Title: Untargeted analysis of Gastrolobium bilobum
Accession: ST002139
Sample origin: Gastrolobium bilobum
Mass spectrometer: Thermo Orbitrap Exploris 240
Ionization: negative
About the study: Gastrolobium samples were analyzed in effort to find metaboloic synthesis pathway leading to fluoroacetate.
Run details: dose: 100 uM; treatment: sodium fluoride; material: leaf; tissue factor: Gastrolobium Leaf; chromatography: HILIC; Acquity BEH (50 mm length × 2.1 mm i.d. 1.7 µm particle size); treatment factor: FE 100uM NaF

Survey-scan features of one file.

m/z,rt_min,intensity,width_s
146.9386,1.26,6.4e5,11
91.0003,1.26,4.2e5,4
197.8898,1.26,2.3e5,5
170.8708,1.26,9.6e4,3
226.0124,1.26,9.3e4,7
323.1350,1.26,9.3e4,4
254.0018,1.26,8.1e4,2
285.9086,1.26,7.3e4,3
423.1791,1.26,7.5e4,3
159.8868,1.26,6.7e4,7
171.9469,1.26,6.0e4,3
325.1844,1.26,5.0e4,5
172.8679,1.27,9.0e4,3
189.0768,1.27,2.8e5,2
456.1722,1.27,1.4e5,1
366.8571,1.27,9.7e4,5
388.1354,1.27,8.2e4,3
250.0429,1.27,7.1e4,2
434.2113,1.27,7.0e4,6
165.0226,1.27,6.5e4,9
328.1250,1.27,5.6e4,3
159.8786,1.27,5.1e4,3
439.1821,1.27,9.1e4,1
336.8587,1.27,1.9e5,4
349.8670,1.27,1.2e5,4
245.9843,1.27,1.2e5,8
66.0098,1.27,9.6e4,1
427.1610,1.27,8.5e4,2
423.0596,1.27,5.4e4,3
99.0087,1.28,5.7e5,1
359.1116,1.28,3.3e5,2
161.0820,1.28,1.6e5,3
179.0384,1.28,8.3e4,3
335.8910,1.28,5.7e4,5
437.1270,1.28,2.3e5,2
338.8593,1.28,6.0e4,3
245.1295,1.29,1.8e5,1
186.0560,1.29,1.3e5,1
464.1409,1.29,4.2e5,2
360.0549,1.29,4.0e5,2
441.1614,1.29,3.7e5,1
447.1508,1.29,3.1e5,2
284.9316,1.29,9.8e4,4
284.0356,1.29,2.7e5,2
362.8747,1.29,1.8e5,4
218.9444,1.29,8.5e4,4
157.8719,1.30,1.3e5,9
227.0539,1.30,6.2e4,4
410.0517,1.30,9.4e4,2
327.0568,1.30,8.0e4,3
208.9123,1.30,1.7e5,4
185.0067,1.30,8.8e4,4
261.9417,1.30,6.4e4,3
350.0729,1.30,3.2e5,2
291.0359,1.30,2.6e5,3
216.9155,1.30,1.5e5,3
283.0421,1.30,8.5e4,2
436.0732,1.30,6.7e4,2
361.0887,1.30,5.8e4,1
234.7615,1.30,5.8e4,3
301.0153,1.31,5.0e5,3
119.0236,1.31,3.0e5,2
519.1719,1.31,1.6e5,2
68.9958,1.31,8.1e4,4
433.2080,1.31,2.9e5,2
233.9356,1.31,2.4e5,4
287.9575,1.31,1.0e5,2
217.9470,1.31,5.8e4,2
204.9200,1.31,5.6e4,3
388.8900,1.31,2.0e5,2
505.2292,1.31,1.8e5,2
214.9178,1.31,1.7e5,3
201.9970,1.31,1.6e5,4
310.9473,1.31,1.4e5,2
274.9496,1.31,1.1e5,2
308.0623,1.31,8.1e4,4
286.9699,1.31,7.3e4,3
237.9156,1.31,5.6e4,2
180.0149,1.31,5.5e4,3
214.9488,1.31,5.5e4,4
281.0090,1.31,5.3e4,2
73.0295,1.31,4.8e5,2
59.0138,1.31,4.4e5,1
273.0018,1.31,1.9e5,2
461.1667,1.31,1.8e5,1
269.9110,1.31,1.5e5,4
533.1879,1.31,9.8e4,2
317.9684,1.31,6.6e4,1
215.9470,1.31,5.7e4,3
79.0176,1.31,5.0e4,2
206.9153,1.32,5.4e5,4
257.0280,1.32,3.7e5,2
478.1565,1.32,2.0e5,2
235.9185,1.32,1.5e5,2
235.0460,1.32,8.2e4,2
178.8152,1.32,7.9e4,6
326.9211,1.32,7.4e4,3
232.7638,1.32,7.0e4,2
301.8633,1.32,5.4e4,2
379.8644,1.32,5.3e4,3
